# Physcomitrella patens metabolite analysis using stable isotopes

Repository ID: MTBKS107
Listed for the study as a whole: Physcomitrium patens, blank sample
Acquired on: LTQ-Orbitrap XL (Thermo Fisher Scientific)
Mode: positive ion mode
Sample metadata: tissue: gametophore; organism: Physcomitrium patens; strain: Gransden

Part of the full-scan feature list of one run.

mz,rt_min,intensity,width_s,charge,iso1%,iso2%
930.615,50.79,9.0e5,46,1,54,17
724.464,51.12,1.9e5,29,1,42,10
924.271,51.55,2.3e5,55,1,84,59
840.563,51.64,1.4e5,20,1,55,12
794.579,51.69,2.6e5,35,1,48,11
956.631,51.98,9.2e5,26,1,58,18
615.499,51.98,2.3e5,26,1,46,9
998.290,52.26,3.0e5,92,1,87,74
790.547,52.26,1.7e5,13,1,44,13
844.593,52.38,1.0e6,32,1,54,15
607.291,52.50,6.8e6,29,1,41,9
1213.575,52.54,5.1e5,19,1,82,33
665.513,52.54,2.2e5,42,1,47,10
1006.645,52.96,4.3e5,32,1,63,21
766.546,53.94,1.1e6,29,1,50,13
780.561,53.94,2.4e5,26,1,47,11
1012.304,53.94,2.2e5,79,1,94,73
587.467,54.14,1.9e5,29,1,40,7
607.291,54.18,7.1e5,11,1,38,-
607.301,54.32,4.5e5,15,1,40,-
982.662,54.47,3.9e5,34,1,59,20
934.661,54.89,2.9e5,37,1,55,16
820.606,55.29,5.4e5,27,1,53,15
1012.319,55.29,2.7e5,70,1,95,88
998.304,55.29,2.4e5,95,1,96,90
842.588,55.70,4.1e5,24,1,55,16
932.641,56.11,1.4e5,21,1,53,12
792.570,56.52,3.1e5,27,1,53,11
797.525,56.52,1.5e5,24,1,51,12
958.654,56.72,2.2e5,21,-,-,-
963.610,56.72,1.5e5,14,1,57,18
184.987,56.85,9.7e5,6,-,-,-
186.982,56.85,4.0e5,6,-,-,-
139.989,56.85,4.0e5,6,-,-,-
617.519,56.85,1.9e5,9,1,36,10
